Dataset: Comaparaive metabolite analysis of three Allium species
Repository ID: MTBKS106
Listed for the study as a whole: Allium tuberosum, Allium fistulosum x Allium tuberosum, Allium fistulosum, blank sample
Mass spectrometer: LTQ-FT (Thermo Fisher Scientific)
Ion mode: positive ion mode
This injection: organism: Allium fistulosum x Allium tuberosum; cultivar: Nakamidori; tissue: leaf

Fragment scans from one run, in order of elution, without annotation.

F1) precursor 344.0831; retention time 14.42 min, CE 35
| m/z | rel. int. |
|---|---|
| 103.1125 | 5 |
| 130.0844 | 3 |
| 149.0640 | 48 |
| 160.0662 | 3 |
| 160.9993 | 3 |
| 178.0995 | 61 |
| 179.0703 | 100 |

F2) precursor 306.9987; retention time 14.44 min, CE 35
| m/z | rel. int. |
|---|---|
| 130.0423 | 29 |
| 242.7836 | 11 |
| 261.1786 | 8 |
| 265.8560 | 100 |
| 283.0584 | 5 |
| 283.8531 | 4 |
| 289.1567 | 11 |
| 297.9908 | 7 |

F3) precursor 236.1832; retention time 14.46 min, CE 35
| m/z | rel. int. |
|---|---|
| 151.1047 | 9 |
| 166.0664 | 100 |
| 195.0466 | 4 |
| 221.2350 | 3 |

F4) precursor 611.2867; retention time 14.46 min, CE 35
| m/z | rel. int. |
|---|---|
| 195.1089 | 14 |
| 196.1563 | 7 |
| 236.1078 | 7 |
| 237.2471 | 5 |
| 365.3820 | 5 |
| 366.2106 | 11 |
| 367.3236 | 4 |
| 368.1831 | 6 |
| 369.2228 | 10 |
| 397.2394 | 48 |
| 398.2632 | 95 |
| 399.3478 | 20 |
| 435.1400 | 3 |
| 436.1167 | 7 |
| 437.1656 | 12 |
| 448.2209 | 45 |
| 449.2186 | 100 |
| 450.3094 | 21 |
| 578.1811 | 32 |
| 579.2620 | 9 |
| 592.3585 | 3 |
| 593.3622 | 4 |

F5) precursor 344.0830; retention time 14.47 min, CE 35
| m/z | rel. int. |
|---|---|
| 103.0993 | 5 |
| 130.0494 | 7 |
| 149.0457 | 52 |
| 160.1309 | 5 |
| 178.0115 | 65 |
| 179.0525 | 100 |
| 276.1216 | 3 |
| 306.6643 | 6 |
| 325.9932 | 3 |
| 335.3336 | 8 |

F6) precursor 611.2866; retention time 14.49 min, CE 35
| m/z | rel. int. |
|---|---|
| 174.1301 | 3 |
| 195.1041 | 12 |
| 196.1043 | 6 |
| 236.1877 | 7 |
| 237.2027 | 4 |
| 365.2972 | 6 |
| 366.2437 | 13 |
| 367.2621 | 4 |
| 368.2659 | 8 |
| 369.2031 | 11 |
| 397.2759 | 40 |
| 398.2948 | 97 |
| 399.2698 | 20 |
| 436.1840 | 6 |
| 437.1799 | 10 |
| 448.2219 | 43 |
| 449.2331 | 100 |
| 450.2404 | 21 |
| 577.6357 | 3 |
| 578.3173 | 27 |
| 579.2648 | 10 |
| 593.2930 | 4 |

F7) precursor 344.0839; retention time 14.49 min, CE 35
| m/z | rel. int. |
|---|---|
| 103.1203 | 5 |
| 130.0340 | 12 |
| 149.0537 | 43 |
| 160.1434 | 3 |
| 178.0162 | 58 |
| 179.0696 | 100 |
| 211.0664 | 3 |
| 275.9705 | 5 |
| 302.9844 | 3 |
| 326.0506 | 6 |

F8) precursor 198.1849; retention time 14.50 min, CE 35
| m/z | rel. int. |
|---|---|
| 71.0729 | 6 |
| 86.0614 | 8 |
| 95.0787 | 22 |
| 100.1133 | 10 |
| 107.1189 | 15 |
| 109.1204 | 7 |
| 111.0894 | 10 |
| 121.1616 | 21 |
| 135.1805 | 5 |
| 138.1044 | 3 |
| 152.0956 | 4 |
| 157.0911 | 5 |
| 180.1418 | 18 |
| 181.1497 | 100 |

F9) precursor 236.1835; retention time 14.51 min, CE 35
| m/z | rel. int. |
|---|---|
| 86.1176 | 100 |
| 87.1085 | 58 |
| 151.0808 | 3 |
| 166.1217 | 45 |

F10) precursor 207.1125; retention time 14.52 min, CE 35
| m/z | rel. int. |
|---|---|
| 133.0598 | 50 |
| 145.0368 | 32 |
| 151.0791 | 100 |
| 161.0938 | 15 |
| 166.0534 | 4 |
| 175.0548 | 6 |
| 179.0441 | 4 |
| 186.1796 | 9 |
| 188.9890 | 11 |
| 191.2149 | 18 |

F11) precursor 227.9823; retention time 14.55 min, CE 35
| m/z | rel. int. |
|---|---|
| 182.1331 | 3 |
| 186.9742 | 17 |
| 209.9367 | 100 |

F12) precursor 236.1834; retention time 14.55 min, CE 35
| m/z | rel. int. |
|---|---|
| 151.0870 | 10 |
| 166.0383 | 100 |
| 218.0594 | 4 |
| 221.0762 | 6 |

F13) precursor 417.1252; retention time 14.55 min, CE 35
| m/z | rel. int. |
|---|---|
| 199.1270 | 6 |
| 217.1178 | 13 |
| 251.1246 | 9 |
| 257.1191 | 5 |
| 264.2553 | 11 |
| 274.0710 | 6 |
| 296.2065 | 9 |
| 320.1057 | 93 |
| 342.0997 | 3 |
| 348.0700 | 10 |
| 370.0891 | 6 |
| 371.0461 | 21 |
| 372.0964 | 100 |
| 388.0482 | 7 |
| 399.0922 | 43 |
| 400.1379 | 89 |
| 408.3049 | 4 |

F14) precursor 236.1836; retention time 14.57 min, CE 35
| m/z | rel. int. |
|---|---|
| 151.0937 | 11 |
| 166.0829 | 100 |
| 194.9183 | 5 |
| 218.1618 | 6 |
| 221.1397 | 5 |

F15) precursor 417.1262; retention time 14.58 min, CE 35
| m/z | rel. int. |
|---|---|
| 199.1870 | 9 |
| 217.1152 | 17 |
| 251.1429 | 7 |
| 257.0974 | 5 |
| 264.1635 | 10 |
| 274.0278 | 5 |
| 296.1363 | 9 |
| 320.0129 | 84 |
| 342.0101 | 5 |
| 348.1844 | 10 |
| 370.1180 | 5 |
| 371.0391 | 22 |
| 372.0604 | 100 |
| 388.0026 | 5 |
| 399.1026 | 43 |
| 400.0746 | 83 |
| 408.2919 | 6 |

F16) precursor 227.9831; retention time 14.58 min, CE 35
| m/z | rel. int. |
|---|---|
| 187.0321 | 21 |
| 209.9296 | 100 |

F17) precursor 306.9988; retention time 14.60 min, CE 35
| m/z | rel. int. |
|---|---|
| 130.0515 | 15 |
| 132.1082 | 5 |
| 261.0537 | 7 |
| 265.8976 | 100 |
| 283.7755 | 4 |
| 288.8665 | 12 |

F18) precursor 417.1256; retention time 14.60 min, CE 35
| m/z | rel. int. |
|---|---|
| 171.1205 | 3 |
| 199.0301 | 7 |
| 217.0676 | 15 |
| 251.1462 | 9 |
| 257.0843 | 6 |
| 264.2916 | 11 |
| 274.0379 | 5 |
| 296.1860 | 8 |
| 320.0476 | 90 |
| 342.0797 | 4 |
| 348.1262 | 8 |
| 370.1690 | 7 |
| 371.1443 | 23 |
| 372.0937 | 100 |
| 388.0967 | 8 |
| 399.0874 | 45 |
| 400.0898 | 87 |
| 408.3428 | 4 |

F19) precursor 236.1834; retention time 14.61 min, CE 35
| m/z | rel. int. |
|---|---|
| 86.1222 | 100 |
| 151.1668 | 4 |
| 166.1157 | 51 |

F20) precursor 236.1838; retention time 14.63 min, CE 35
| m/z | rel. int. |
|---|---|
| 86.1218 | 100 |
| 151.1078 | 4 |
| 166.1232 | 43 |

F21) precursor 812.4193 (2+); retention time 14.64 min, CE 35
| m/z | rel. int. |
|---|---|
| 666.0544 | 7 |
| 667.0159 | 14 |
| 680.1788 | 21 |
| 681.0277 | 57 |
| 723.4341 | 22 |
| 728.2875 | 4 |
| 729.0576 | 4 |
| 736.7656 | 44 |
| 737.3947 | 100 |
| 738.0828 | 29 |
| 789.0474 | 33 |
| 794.1489 | 14 |
| 795.1207 | 3 |
| 802.4420 | 4 |
| 803.0999 | 7 |
| 995.5092 | 4 |
| 1065.6359 | 3 |
| 1066.6321 | 7 |
| 1067.5046 | 8 |
| 1164.5088 | 6 |
| 1165.4979 | 13 |
| 1166.5562 | 17 |
| 1167.5112 | 6 |
| 1222.6295 | 5 |
| 1223.6046 | 7 |

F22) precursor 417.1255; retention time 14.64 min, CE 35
| m/z | rel. int. |
|---|---|
| 199.1931 | 10 |
| 201.0807 | 4 |
| 217.0598 | 18 |
| 251.2119 | 11 |
| 257.0909 | 6 |
| 264.1460 | 14 |
| 274.1219 | 9 |
| 296.1300 | 11 |
| 320.0993 | 100 |
| 342.1814 | 4 |
| 348.0445 | 7 |
| 352.9460 | 7 |
| 370.1176 | 6 |
| 371.0367 | 28 |
| 372.1716 | 95 |
| 388.0685 | 5 |
| 399.0364 | 51 |
| 400.1123 | 92 |
| 408.2316 | 10 |

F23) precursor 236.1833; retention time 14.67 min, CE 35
| m/z | rel. int. |
|---|---|
| 86.1142 | 100 |
| 151.0443 | 4 |
| 166.1215 | 49 |

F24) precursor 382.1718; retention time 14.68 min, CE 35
| m/z | rel. int. |
|---|---|
| 220.0793 | 73 |
| 313.9941 | 100 |
| 364.2062 | 4 |

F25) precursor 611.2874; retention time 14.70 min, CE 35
| m/z | rel. int. |
|---|---|
| 195.0958 | 13 |
| 196.2006 | 6 |
| 236.1653 | 6 |
| 237.1529 | 4 |
| 365.2607 | 5 |
| 366.2454 | 11 |
| 368.1799 | 4 |
| 369.2705 | 10 |
| 397.3421 | 48 |
| 398.2903 | 100 |
| 399.2458 | 14 |
| 436.3768 | 7 |
| 437.2367 | 10 |
| 448.2362 | 38 |
| 449.2642 | 94 |
| 450.2634 | 16 |
| 578.2213 | 35 |
| 579.2496 | 6 |
| 592.4214 | 3 |
| 593.2892 | 5 |

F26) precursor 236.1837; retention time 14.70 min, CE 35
| m/z | rel. int. |
|---|---|
| 86.1145 | 100 |
| 87.1197 | 57 |
| 151.1936 | 4 |
| 166.0515 | 46 |

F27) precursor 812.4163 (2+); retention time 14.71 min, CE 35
| m/z | rel. int. |
|---|---|
| 308.3177 | 3 |
| 666.3712 | 9 |
| 667.1518 | 13 |
| 679.9366 | 6 |
| 680.7155 | 60 |
| 681.5213 | 23 |
| 682.4349 | 3 |
| 722.7977 | 5 |
| 723.6099 | 18 |
| 728.3731 | 6 |
| 729.1528 | 6 |
| 736.7074 | 32 |
| 737.3474 | 100 |
| 738.0126 | 54 |
| 789.0934 | 34 |
| 790.1111 | 4 |
| 793.8264 | 5 |
| 794.5459 | 14 |
| 802.7311 | 12 |
| 995.4126 | 5 |
| 1065.5424 | 4 |
| 1066.5295 | 7 |
| 1067.4851 | 10 |
| 1164.5659 | 6 |
| 1165.6110 | 14 |
| 1166.5889 | 17 |
| 1167.5460 | 8 |
| 1222.6777 | 4 |
| 1223.6255 | 7 |

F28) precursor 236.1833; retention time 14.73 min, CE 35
| m/z | rel. int. |
|---|---|
| 151.1646 | 7 |
| 166.1163 | 100 |
| 194.8483 | 3 |
| 221.2144 | 4 |

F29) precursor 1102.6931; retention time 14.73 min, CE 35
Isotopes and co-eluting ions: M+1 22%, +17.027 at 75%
| m/z | rel. int. |
|---|---|
| 485.4502 | 19 |
| 486.2592 | 18 |
| 487.1772 | 5 |
| 504.3383 | 3 |
| 505.3206 | 7 |
| 515.2775 | 5 |
| 598.3058 | 4 |
| 599.3749 | 3 |
| 607.2916 | 6 |
| 608.3344 | 11 |
| 632.2847 | 7 |
| 647.3285 | 29 |
| 648.4189 | 28 |
| 665.2828 | 96 |
| 666.2961 | 100 |
| 835.4061 | 5 |
| 860.3834 | 5 |
| 874.4320 | 3 |
| 875.2931 | 7 |
| 876.3511 | 5 |
| 891.6302 | 7 |
| 892.4965 | 5 |
| 893.3862 | 16 |
| 971.4634 | 8 |
| 989.4977 | 5 |
| 1044.3354 | 28 |
| 1083.9122 | 7 |
| 1084.5156 | 41 |

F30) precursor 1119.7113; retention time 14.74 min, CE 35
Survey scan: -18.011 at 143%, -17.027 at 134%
| m/z | rel. int. |
|---|---|
| 683.1793 | 49 |
| 763.3442 | 8 |
| 977.6948 | 100 |

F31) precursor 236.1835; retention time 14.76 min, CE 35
| m/z | rel. int. |
|---|---|
| 86.0797 | 100 |
| 87.1161 | 58 |
| 151.0646 | 5 |
| 166.0195 | 47 |

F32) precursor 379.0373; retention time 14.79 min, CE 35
| m/z | rel. int. |
|---|---|
| 310.0471 | 43 |
| 310.9680 | 100 |

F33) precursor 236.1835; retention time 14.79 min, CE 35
| m/z | rel. int. |
|---|---|
| 86.0802 | 100 |
| 87.0720 | 62 |
| 151.0474 | 3 |
| 165.1784 | 8 |

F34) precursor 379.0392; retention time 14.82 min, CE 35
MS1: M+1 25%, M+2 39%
| m/z | rel. int. |
|---|---|
| 310.0328 | 44 |
| 310.9643 | 100 |

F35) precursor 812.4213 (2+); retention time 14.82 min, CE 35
| m/z | rel. int. |
|---|---|
| 666.3632 | 6 |
| 667.0684 | 13 |
| 679.9960 | 13 |
| 680.7957 | 53 |
| 681.5611 | 12 |
| 723.2288 | 15 |
| 724.0201 | 3 |
| 728.6308 | 4 |
| 736.6732 | 38 |
| 737.3397 | 100 |
| 738.0081 | 31 |
| 789.0911 | 24 |
| 794.1683 | 14 |
| 795.1285 | 4 |
| 802.7150 | 11 |
| 1065.3698 | 3 |
| 1066.4801 | 6 |
| 1067.4341 | 6 |
| 1164.5509 | 7 |
| 1165.5222 | 13 |
| 1166.5394 | 16 |
| 1167.5558 | 3 |
| 1222.6404 | 5 |
| 1223.6455 | 8 |

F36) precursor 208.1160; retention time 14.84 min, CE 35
| m/z | rel. int. |
|---|---|
| 90.1143 | 11 |
| 95.1092 | 4 |
| 105.9534 | 3 |
| 115.9760 | 9 |
| 123.8661 | 4 |
| 136.1775 | 3 |
| 138.1056 | 85 |
| 145.1668 | 12 |
| 146.1218 | 21 |
| 149.1127 | 8 |
| 151.1702 | 23 |
| 152.1900 | 49 |
| 161.9843 | 100 |
| 163.0288 | 12 |
| 164.1712 | 10 |
| 166.0693 | 8 |
| 167.0055 | 77 |
| 171.8251 | 12 |
| 176.1595 | 21 |
| 177.9183 | 7 |
| 180.1915 | 35 |
| 185.0370 | 27 |
| 187.0829 | 30 |
| 190.1057 | 58 |
| 192.1283 | 43 |
| 193.1695 | 60 |
| 194.0579 | 7 |
| 195.8741 | 12 |
| 199.8948 | 17 |

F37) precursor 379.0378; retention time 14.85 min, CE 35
| m/z | rel. int. |
|---|---|
| 309.9965 | 33 |
| 310.9683 | 100 |

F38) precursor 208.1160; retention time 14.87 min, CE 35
| m/z | rel. int. |
|---|---|
| 116.1183 | 16 |
| 122.8472 | 3 |
| 133.1543 | 21 |
| 134.0434 | 34 |
| 135.9841 | 11 |
| 138.1405 | 83 |
| 145.0869 | 6 |
| 146.1449 | 32 |
| 148.0791 | 4 |
| 149.1219 | 24 |
| 151.0930 | 36 |
| 152.1330 | 89 |
| 162.1070 | 84 |
| 163.1691 | 17 |
| 164.0310 | 6 |
| 166.1068 | 18 |
| 167.0460 | 100 |
| 172.0813 | 11 |
| 175.9813 | 19 |
| 177.9791 | 3 |
| 180.1043 | 50 |
| 186.8883 | 42 |
| 190.1254 | 99 |
| 191.2151 | 7 |
| 192.0733 | 44 |
| 193.1614 | 30 |
| 195.1398 | 5 |
| 195.9747 | 13 |
| 198.7891 | 86 |
| 200.1147 | 10 |

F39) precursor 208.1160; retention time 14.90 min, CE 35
| m/z | rel. int. |
|---|---|
| 134.1106 | 22 |
| 138.1100 | 72 |
| 149.0253 | 26 |
| 151.0695 | 42 |
| 152.1835 | 81 |
| 161.0969 | 7 |
| 162.0154 | 75 |
| 163.0745 | 5 |
| 166.9313 | 100 |
| 172.1646 | 4 |
| 176.2098 | 23 |
| 179.2331 | 5 |
| 180.0579 | 53 |
| 180.9190 | 6 |
| 184.9434 | 30 |
| 186.9181 | 54 |
| 190.2142 | 74 |
| 192.1218 | 33 |
| 193.0135 | 30 |
| 193.8410 | 9 |
| 199.1206 | 9 |
| 200.2237 | 10 |

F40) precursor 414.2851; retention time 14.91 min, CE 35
| m/z | rel. int. |
|---|---|
| 166.1409 | 31 |
| 249.1229 | 100 |
| 268.2244 | 4 |
| 285.0654 | 12 |
| 327.1367 | 7 |
| 346.0219 | 49 |
| 349.8342 | 5 |
| 351.9559 | 3 |
| 367.8481 | 19 |
| 368.9900 | 3 |
| 370.0165 | 5 |
| 378.0210 | 4 |
| 382.3003 | 4 |
| 396.1187 | 10 |
| 397.1184 | 6 |
| 398.2291 | 7 |
| 399.1111 | 3 |
